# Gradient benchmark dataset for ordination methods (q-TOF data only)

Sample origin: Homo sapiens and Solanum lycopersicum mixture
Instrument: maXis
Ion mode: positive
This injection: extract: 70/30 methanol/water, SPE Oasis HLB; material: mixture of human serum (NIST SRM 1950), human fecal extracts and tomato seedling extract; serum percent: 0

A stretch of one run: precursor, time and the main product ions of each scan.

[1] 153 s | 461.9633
TRACE (≤ 5 %): 80.0540 90.0610 114.0660 115.0787 131.0655 146.0878 179.0017 283.1788 293.1161 401.1443 | MINOR (5–25 %): 87.0412 102.0666 117.0928 134.0847 174.0725 178.1143 221.1389 239.1508 251.0793 | MAJOR (25–60 %): 89.0600 177.1111 | DOMINANT (> 60 %): 133.0854

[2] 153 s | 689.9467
TRACE (≤ 5 %): 117.0952 178.1115 283.1787 602.0146 633.2924 688.3743 | MINOR (5–25 %): 87.0434 102.0678 124.0810 131.0706 134.0900 144.0767 146.0925 155.0980 166.0906 175.0959 188.1020 221.1372 687.3709 | MAJOR (25–60 %): 89.0596 177.1126 | DOMINANT (> 60 %): 133.0858

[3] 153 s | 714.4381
TRACE (≤ 5 %): 134.0885 175.0378 188.1031 208.0718 221.1405 283.1758 403.1339 653.2179 712.3011 | MINOR (5–25 %): 89.0605 144.0771 147.0437 166.0922 177.1127 179.0712 207.0650 252.0959 711.3835 711.9021 712.4049 | MAJOR (25–60 %): 133.0851 | DOMINANT (> 60 %): 251.0923

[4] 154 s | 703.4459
MINOR (5–25 %): 117.0898 131.0701 134.0890 144.0779 166.0896 178.1146 199.0964 239.1475 283.1747 284.1809 287.1513 309.1872 331.1664 375.1962 435.1857 479.2596 611.3281 655.3447 | MAJOR (25–60 %): 89.0598 221.1378 | DOMINANT (> 60 %): 133.0862 177.1126

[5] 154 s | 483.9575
MINOR (5–25 %): 87.0442 102.0668 124.0801 131.0702 144.0770 146.0944 166.0882 178.1164 221.1388 239.1504 251.0827 277.0954 305.1601 349.1837 375.1990 482.2627 | MAJOR (25–60 %): 89.0611 393.2095 437.2372 481.2609 | DOMINANT (> 60 %): 133.0860 177.1121

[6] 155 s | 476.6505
TRACE (≤ 5 %): 111.0709 117.0935 124.0791 175.0987 177.0529 179.1248 191.0693 199.0866 265.1642 331.1740 | MINOR (5–25 %): 87.0447 102.0657 113.0601 115.0771 131.0683 134.0873 221.1404 239.1511 251.0795 | MAJOR (25–60 %): 89.0580 177.1122 | DOMINANT (> 60 %): 133.0853

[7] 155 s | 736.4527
MINOR (5–25 %): 102.0657 134.0885 146.0938 155.0999 175.0958 178.1151 188.1028 210.1193 283.1773 430.3322 733.9740 734.4103 734.9326 | MAJOR (25–60 %): 89.0568 144.0774 166.0929 221.1407 733.4070 733.9106 | DOMINANT (> 60 %): 133.0839 177.1109

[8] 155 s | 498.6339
MINOR (5–25 %): 87.0433 102.0673 124.0800 144.0775 146.0940 166.0930 175.0969 188.1027 221.1382 233.0730 251.0842 277.1002 305.1590 349.1859 393.2119 437.2369 481.2634 496.5946 496.9307 | MAJOR (25–60 %): 89.0590 | DOMINANT (> 60 %): 133.0866 177.1134

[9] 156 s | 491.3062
TRACE (≤ 5 %): 131.0699 139.0485 175.0999 188.1050 321.1178 375.1940 437.2434 | MINOR (5–25 %): 87.0427 102.0667 115.0736 117.0893 124.0785 134.0886 178.1139 221.1374 239.1497 251.0782 474.3616 481.2622 | MAJOR (25–60 %): 89.0591 177.1114 | DOMINANT (> 60 %): 133.0851

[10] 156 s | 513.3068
MINOR (5–25 %): 89.0597 138.0318 144.0771 160.0453 166.0900 188.1055 196.0865 207.0537 210.1156 221.1392 233.0695 277.0968 496.9352 | MAJOR (25–60 %): 133.0846 177.1128 251.0810 | DOMINANT (> 60 %): 511.2747 511.6094

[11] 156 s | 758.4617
MINOR (5–25 %): 89.0578 210.1164 221.1400 283.1760 756.4210 | MAJOR (25–60 %): 144.0779 166.0899 188.1040 755.4183 755.9203 | DOMINANT (> 60 %): 133.0851 177.1110

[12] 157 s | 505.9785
TRACE (≤ 5 %): 147.0354 188.1043 277.0929 287.1474 | MINOR (5–25 %): 87.0433 102.0669 124.0795 131.0692 134.0905 144.0773 152.0592 166.0892 174.0729 175.0964 199.0950 221.1382 251.0816 283.1731 437.2352 | MAJOR (25–60 %): 89.0592 177.1123 | DOMINANT (> 60 %): 133.0851

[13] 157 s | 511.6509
MINOR (5–25 %): 87.0438 102.0678 124.0800 144.0775 146.0939 166.0910 188.1050 221.1388 251.0807 283.1744 331.1743 349.1877 393.2119 437.2390 481.2628 | MAJOR (25–60 %): 89.0593 | DOMINANT (> 60 %): 133.0853 177.1125

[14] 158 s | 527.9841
MINOR (5–25 %): 89.0599 144.0780 147.0382 160.0469 166.0891 188.1034 207.0544 210.1174 221.1374 233.0696 251.0814 277.0965 525.2859 | MAJOR (25–60 %): 133.0849 177.1120 | DOMINANT (> 60 %): 525.9526 526.2869

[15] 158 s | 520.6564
MINOR (5–25 %): 102.0676 134.0877 144.0775 166.0898 188.1035 196.0872 218.0989 239.1475 243.1213 251.0791 277.0967 283.1739 287.1456 294.1137 331.1738 349.1834 391.1945 479.2483 | MAJOR (25–60 %): 89.0594 221.1387 | DOMINANT (> 60 %): 133.0855 177.1119

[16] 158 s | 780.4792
MINOR (5–25 %): 89.0591 102.0692 117.0901 124.0808 131.0679 134.0887 144.0771 146.0926 166.0893 175.0963 178.1153 188.1050 199.1266 210.1151 222.1409 283.1759 777.9368 778.4374 | MAJOR (25–60 %): 221.1383 777.4371 | DOMINANT (> 60 %): 133.0851 177.1117

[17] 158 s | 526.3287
MINOR (5–25 %): 102.0673 124.0802 131.0705 144.0774 146.0936 166.0896 188.1038 221.1398 283.1763 294.1129 305.1563 349.1815 375.2023 393.2110 437.2362 481.2635 | MAJOR (25–60 %): 89.0594 | DOMINANT (> 60 %): 133.0858 177.1118

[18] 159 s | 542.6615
MINOR (5–25 %): 89.0585 110.0697 144.0762 166.0912 188.1036 221.1377 233.0703 251.0778 277.0927 492.3212 528.3423 | MAJOR (25–60 %): 133.0856 156.0766 177.1123 510.3336 | DOMINANT (> 60 %): 540.6260 540.9614

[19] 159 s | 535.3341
MINOR (5–25 %): 102.0678 124.0805 134.0900 144.0772 146.0932 152.0600 166.0910 174.0744 188.1029 199.0942 210.1175 221.1391 239.1503 243.1217 283.1760 419.2220 435.2188 481.2613 525.2854 | MAJOR (25–60 %): 89.0595 | DOMINANT (> 60 %): 133.0860 177.1127

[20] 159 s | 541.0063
MINOR (5–25 %): 102.0666 124.0801 144.0759 146.0933 166.0882 188.1026 221.1377 283.1751 305.1556 349.1865 393.2088 437.2356 481.2616 525.2882 526.2904 | MAJOR (25–60 %): 89.0589 | DOMINANT (> 60 %): 133.0849 177.1123

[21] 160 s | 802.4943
MINOR (5–25 %): 87.0424 89.0576 102.0659 117.0907 124.0810 134.0906 144.0770 146.0944 155.0993 166.0901 175.0924 188.1041 199.1243 201.1116 221.1405 265.1644 283.1736 799.4395 799.9515 800.4583 | MAJOR (25–60 %): 177.1121 | DOMINANT (> 60 %): 133.0860

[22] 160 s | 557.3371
MINOR (5–25 %): 89.0593 147.0382 166.0906 210.1165 221.1396 251.0814 277.0957 283.1761 349.1831 437.2325 | MAJOR (25–60 %): 133.0852 144.0775 177.1130 188.1031 | DOMINANT (> 60 %): 555.3033 555.6378

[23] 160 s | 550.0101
TRACE (≤ 5 %): 287.1446 435.2190 | MINOR (5–25 %): 102.0671 111.0725 124.0801 131.0701 134.0885 144.0766 156.0759 166.0908 174.0715 175.0976 188.1038 221.1391 239.1476 265.1663 283.1762 525.2874 547.3578 | MAJOR (25–60 %): 89.0594 | DOMINANT (> 60 %): 133.0853 177.1118

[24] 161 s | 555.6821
MINOR (5–25 %): 89.0587 124.0810 144.0773 146.0938 166.0895 188.1040 221.1382 283.1767 305.1561 349.1846 393.2098 437.2349 481.2628 525.2858 | MAJOR (25–60 %): 102.0674 | DOMINANT (> 60 %): 133.0855 177.1123

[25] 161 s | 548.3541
TRACE (≤ 5 %): 159.1003 166.0902 178.1157 239.1492 283.1730 510.3339 546.3536 | MINOR (5–25 %): 87.0433 102.0667 117.0896 124.0791 131.0692 134.0894 144.0768 146.0930 156.0771 175.0974 188.1043 221.1378 | MAJOR (25–60 %): 89.0592 177.1119 | DOMINANT (> 60 %): 133.0853

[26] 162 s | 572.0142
MINOR (5–25 %): 89.0588 102.0668 146.0935 166.0909 188.1034 210.1167 349.1812 393.2121 437.2350 525.2876 569.3115 | MAJOR (25–60 %): 144.0771 221.1396 | DOMINANT (> 60 %): 133.0854 177.1123 569.9773 570.3130

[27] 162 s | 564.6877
TRACE (≤ 5 %): 111.0720 117.0903 435.2238 481.2588 525.2909 | MINOR (5–25 %): 87.0451 102.0671 124.0810 131.0680 134.0889 144.0772 146.0952 166.0905 178.1144 188.1038 210.1199 221.1375 239.1512 283.1760 | MAJOR (25–60 %): 89.0588 | DOMINANT (> 60 %): 133.0857 177.1118

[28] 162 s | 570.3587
MINOR (5–25 %): 89.0591 102.0674 124.0801 134.0883 144.0763 146.0936 166.0897 168.1071 188.1029 221.1374 243.1217 305.1583 349.1845 393.2110 437.2365 481.2626 525.2908 | DOMINANT (> 60 %): 133.0856 177.1123

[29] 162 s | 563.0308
TRACE (≤ 5 %): 80.0541 90.0618 113.0586 131.0703 144.0763 146.0930 175.0945 178.1167 188.1015 265.1672 | MINOR (5–25 %): 87.0444 102.0677 117.0916 124.0801 134.0882 166.0923 221.1369 239.1491 283.1766 | MAJOR (25–60 %): 89.0594 177.1121 | DOMINANT (> 60 %): 133.0857

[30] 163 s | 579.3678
TRACE (≤ 5 %): 175.0950 178.1151 199.0930 271.0580 287.1453 569.3168 | MINOR (5–25 %): 87.0443 102.0668 117.0903 124.0793 131.0688 134.0885 144.0773 146.0952 166.0906 188.1025 221.1385 239.1476 283.1743 | MAJOR (25–60 %): 89.0585 177.1117 | DOMINANT (> 60 %): 133.0849

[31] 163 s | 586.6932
MINOR (5–25 %): 89.0595 102.0673 124.0802 134.0891 144.0765 146.0927 166.0899 178.1156 188.1039 221.1381 265.1662 283.1755 349.1862 393.2111 437.2378 481.2644 525.2902 569.3119 584.6543 | MAJOR (25–60 %): 584.9880 | DOMINANT (> 60 %): 133.0857 177.1118

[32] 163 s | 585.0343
MINOR (5–25 %): 89.0601 102.0674 124.0815 144.0773 146.0941 166.0900 178.1159 188.1039 210.1159 221.1390 243.1226 283.1740 305.1573 349.1840 375.1991 393.2108 437.2368 481.2627 525.2881 569.3167 | DOMINANT (> 60 %): 133.0860 177.1125

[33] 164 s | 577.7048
TRACE (≤ 5 %): 111.0717 113.0588 134.0897 144.0753 155.0998 166.0907 174.0723 239.1503 349.1826 | MINOR (5–25 %): 87.0435 102.0677 117.0906 124.0800 131.0712 146.0938 175.0979 178.1147 221.1387 283.1768 | MAJOR (25–60 %): 89.0598 177.1122 | DOMINANT (> 60 %): 133.0856

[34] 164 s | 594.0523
TRACE (≤ 5 %): 80.0537 87.0431 155.0993 174.0743 178.1164 239.1481 | MINOR (5–25 %): 89.0598 102.0672 111.0722 124.0803 131.0693 134.0885 144.0771 146.0929 166.0888 175.0962 188.1031 221.1398 283.1756 470.2672 | MAJOR (25–60 %): 177.1116 | DOMINANT (> 60 %): 133.0857

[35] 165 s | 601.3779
MINOR (5–25 %): 89.0595 102.0666 124.0804 134.0884 144.0769 146.0939 166.0894 168.1059 188.1029 210.1166 221.1384 283.1757 349.1844 393.2101 437.2342 481.2634 525.2878 569.3172 599.3292 599.6631 | DOMINANT (> 60 %): 133.0856 177.1122

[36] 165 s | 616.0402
MINOR (5–25 %): 89.0598 175.0952 178.1157 188.1028 210.1155 232.1315 254.1450 283.1771 613.3438 | MAJOR (25–60 %): 144.0770 166.0901 221.1392 | DOMINANT (> 60 %): 133.0850 177.1122 614.0057 614.3419

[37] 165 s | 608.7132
TRACE (≤ 5 %): 131.0695 239.1504 303.1740 569.3126 | MINOR (5–25 %): 87.0425 89.0592 102.0672 117.0907 124.0813 134.0882 144.0771 146.0955 166.0894 175.0978 178.1148 180.1014 188.1034 221.1385 283.1749 330.0990 | MAJOR (25–60 %): 177.1123 | DOMINANT (> 60 %): 133.0856

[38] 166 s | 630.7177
MINOR (5–25 %): 89.0590 199.0962 232.1301 254.1417 283.1736 | MAJOR (25–60 %): 166.0903 188.1031 210.1172 221.1407 | DOMINANT (> 60 %): 133.0854 144.0767 177.1120 628.6791 629.0129

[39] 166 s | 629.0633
MINOR (5–25 %): 89.0585 124.0785 146.0962 188.1023 210.1165 221.1387 232.1320 283.1752 331.1724 393.2074 437.2372 613.3387 | MAJOR (25–60 %): 144.0766 166.0901 | DOMINANT (> 60 %): 133.0854 177.1120

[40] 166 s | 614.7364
MINOR (5–25 %): 87.0441 89.0589 102.0684 124.0799 131.0689 134.0908 144.0763 146.0948 166.0903 168.1082 175.0974 188.1037 221.1396 283.1777 331.1724 393.2101 437.2346 481.2657 525.2883 569.3174 | MAJOR (25–60 %): 177.1123 | DOMINANT (> 60 %): 133.0854

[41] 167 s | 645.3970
MINOR (5–25 %): 89.0586 117.0895 124.0807 146.0940 155.1005 188.1026 210.1162 221.1391 232.1289 283.1800 525.2905 569.3105 613.3416 | MAJOR (25–60 %): 144.0791 166.0896 177.1117 643.3544 643.6928 | DOMINANT (> 60 %): 133.0860

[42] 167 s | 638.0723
TRACE (≤ 5 %): 131.0696 146.0942 174.0775 | MINOR (5–25 %): 87.0439 102.0670 113.0629 124.0814 155.0999 166.0882 175.0931 178.1149 188.1018 221.1388 239.1487 265.1633 283.1752 287.1497 393.2092 602.0309 | MAJOR (25–60 %): 89.0586 | DOMINANT (> 60 %): 133.0857 177.1123

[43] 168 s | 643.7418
MINOR (5–25 %): 102.0690 117.0904 131.0698 134.0905 144.0764 146.0941 166.0896 168.1039 175.0973 188.1045 239.1506 283.1758 349.1815 393.2131 525.2728 569.3130 602.0238 613.3376 | MAJOR (25–60 %): 89.0585 221.1396 | DOMINANT (> 60 %): 133.0851 177.1120

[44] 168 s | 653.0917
TRACE (≤ 5 %): 115.0726 131.0688 144.0773 146.0953 159.1022 174.0685 199.0944 222.1118 243.1198 265.1620 | MINOR (5–25 %): 87.0423 102.0674 113.0606 124.0817 166.0893 175.0945 221.1368 239.1501 283.1756 | MAJOR (25–60 %): 89.0586 177.1126 | DOMINANT (> 60 %): 133.0865

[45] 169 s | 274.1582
TRACE (≤ 5 %): 103.0516 105.0329 122.0911 144.0553 162.0595 272.1472 | MINOR (5–25 %): 105.0689 115.0541 116.0592 119.0509 123.0433 133.0631 143.0477 147.0453 151.1002 152.1094 153.0180 161.0606 171.0445 190.0591 227.0787 | DOMINANT (> 60 %): 189.0552

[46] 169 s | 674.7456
MINOR (5–25 %): 89.0604 124.0819 131.0699 146.0952 166.0898 175.0959 177.0518 180.1041 188.1066 221.1375 232.1310 277.0934 283.1759 284.1757 329.1848 330.1801 393.2091 463.2572 525.2820 613.3617 | MAJOR (25–60 %): 177.1116 | DOMINANT (> 60 %): 133.0854

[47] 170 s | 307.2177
TRACE (≤ 5 %): 92.0575 94.0646 108.0784 110.0933 119.0842 121.0865 145.1009 147.0811 180.0372 199.1517 211.1425 247.1371 290.0878 | MINOR (5–25 %): 109.0880 123.1006 126.0907 136.1102 164.1081 183.1226 247.1822 | DOMINANT (> 60 %): 122.0963 182.1180

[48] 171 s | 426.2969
TRACE (≤ 5 %): 105.0667 122.0926 133.0687 168.0713 180.1023 213.1418 219.0307 243.0945 251.0832 273.1668 286.1641 303.1475 321.1187 351.0865 410.2984 | MINOR (5–25 %): 126.0919 137.0581 227.1537 272.1508 300.1808 302.1923 | DOMINANT (> 60 %): 301.1921

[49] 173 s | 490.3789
TRACE (≤ 5 %): 123.0812 136.0837 159.1152 162.1360 163.1106 215.1810 444.3192 472.3455 | MINOR (5–25 %): 147.0814 147.1193 149.0956 256.2148 274.2250 383.2976 395.2950 413.3252 443.3154 | MAJOR (25–60 %): 135.0800 161.1317 255.2113 412.3210 | DOMINANT (> 60 %): 273.2220

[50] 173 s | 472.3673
MINOR (5–25 %): 107.0847 145.1064 147.1160 149.0963 161.0935 162.1372 173.1330 215.1806 253.1977 256.2155 257.0449 274.2249 378.1048 395.2914 413.3205 443.3185 458.3600 | MAJOR (25–60 %): 135.0794 161.1334 255.2099 412.3179 | DOMINANT (> 60 %): 273.2207

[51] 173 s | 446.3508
TRACE (≤ 5 %): 105.0703 133.0999 150.0933 161.0935 253.1998 395.3011 412.3169 | MINOR (5–25 %): 128.0700 147.1151 161.1311 162.1360 271.2075 272.2109 274.2262 383.2980 401.3059 429.3201 431.3394 | MAJOR (25–60 %): 255.2121 273.2229 428.3174 | DOMINANT (> 60 %): 430.3325

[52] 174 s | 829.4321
TRACE (≤ 5 %): 120.0806 137.0682 194.1449 222.1265 222.1589 225.1045 252.1645 309.1230 311.1966 312.2050 339.1885 474.1739 474.2075 811.3809 | MINOR (5–25 %): 146.0610 251.1588 293.1279 310.1927 338.1853 356.2001 723.3524 | DOMINANT (> 60 %): 250.1553

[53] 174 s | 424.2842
TRACE (≤ 5 %): 123.0394 159.1165 202.1104 227.1501 229.1584 241.1405 256.1221 267.1463 284.1110 286.1647 296.1334 305.0988 349.1725 | MINOR (5–25 %): 225.1395 226.1390 241.1707 251.0876 271.1443 299.1773 | MAJOR (25–60 %): 285.1614 301.1864 | DOMINANT (> 60 %): 300.1829

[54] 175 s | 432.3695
TRACE (≤ 5 %): 84.0808 124.1080 140.1072 145.1010 147.1175 162.1345 201.1703 256.2108 274.2212 367.3013 396.3306 398.3392 414.2380 417.3557 | MINOR (5–25 %): 112.0759 161.1334 255.2123 273.2229 415.3400 416.3492 | DOMINANT (> 60 %): 414.3365

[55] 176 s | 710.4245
MINOR (5–25 %): 137.0208 163.0432 165.0757 167.0739 277.1092 294.1442 327.0903 458.1999 460.2170 460.2376 511.2799 524.2886 525.2917 584.2900 585.2299 586.2218 587.3276 | MAJOR (25–60 %): 293.1298 459.2182 586.3096 708.3701 | DOMINANT (> 60 %): 585.3046

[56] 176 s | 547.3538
TRACE (≤ 5 %): 108.0794 123.0445 166.0846 225.1384 269.0895 285.1654 286.1522 298.1718 299.0996 302.1925 350.2247 425.2606 427.2851 545.2835 545.3640 | MINOR (5–25 %): 301.1894 422.2435 423.2515 424.2566 426.2770 | MAJOR (25–60 %): 300.1812 | DOMINANT (> 60 %): 299.1759

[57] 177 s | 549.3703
TRACE (≤ 5 %): 124.0745 126.0904 136.1129 180.1024 257.1635 303.1706 303.1963 339.2061 422.2451 423.2493 427.2252 428.2804 547.3339 | MINOR (5–25 %): 166.0859 300.1825 302.1947 427.2786 | MAJOR (25–60 %): 299.1767 425.2638 | DOMINANT (> 60 %): 301.1917 424.2606 426.2760

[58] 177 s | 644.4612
MINOR (5–25 %): 110.0680 123.0806 133.0656 139.0392 207.1035 262.1300 317.1223 433.3404 603.0319 622.0341 627.2760 639.9456 | MAJOR (25–60 %): 101.0573 107.0482 191.0690 255.1552 510.3359 626.4182 627.4280 | DOMINANT (> 60 %): 156.0758 254.1506 602.0190

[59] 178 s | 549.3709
TRACE (≤ 5 %): 126.0910 136.1130 166.0862 180.1029 227.1549 241.1705 257.1662 285.1594 | MINOR (5–25 %): 302.1935 427.2802 | MAJOR (25–60 %): 299.1759 301.1896 424.2598 425.2667 426.2743 | DOMINANT (> 60 %): 300.1831

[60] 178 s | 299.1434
TRACE (≤ 5 %): 103.0537 144.0580 159.0795 220.0858 233.0944 246.1009 286.0497 | MINOR (5–25 %): 105.0674 108.0496 115.0542 121.0628 131.0446 134.0687 146.0653 217.0974 245.0980 247.0743 248.0850 263.1086 | MAJOR (25–60 %): 145.0649 | DOMINANT (> 60 %): 107.0482 133.0636

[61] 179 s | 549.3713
TRACE (≤ 5 %): 227.1547 285.1603 302.1899 | MINOR (5–25 %): 301.1868 424.2596 425.2667 426.2709 | MAJOR (25–60 %): 299.1758 | DOMINANT (> 60 %): 300.1833

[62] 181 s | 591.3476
TRACE (≤ 5 %): 273.1226 297.1237 301.1508 406.2117 448.2254 464.2188 465.2213 468.2430 | MINOR (5–25 %): 300.1426 | MAJOR (25–60 %): 299.1393 467.2371 | DOMINANT (> 60 %): 466.2334

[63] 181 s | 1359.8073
MINOR (5–25 %): 173.1326 187.1484 201.1645 203.1799 247.1691 391.2985 409.3109 419.2955 435.2901 439.3190 456.3185 465.3016 471.3132 483.3112 499.3070 953.6156 | MAJOR (25–60 %): 235.1331 438.3091 453.3009 481.2981 | DOMINANT (> 60 %): 437.3054 455.3163
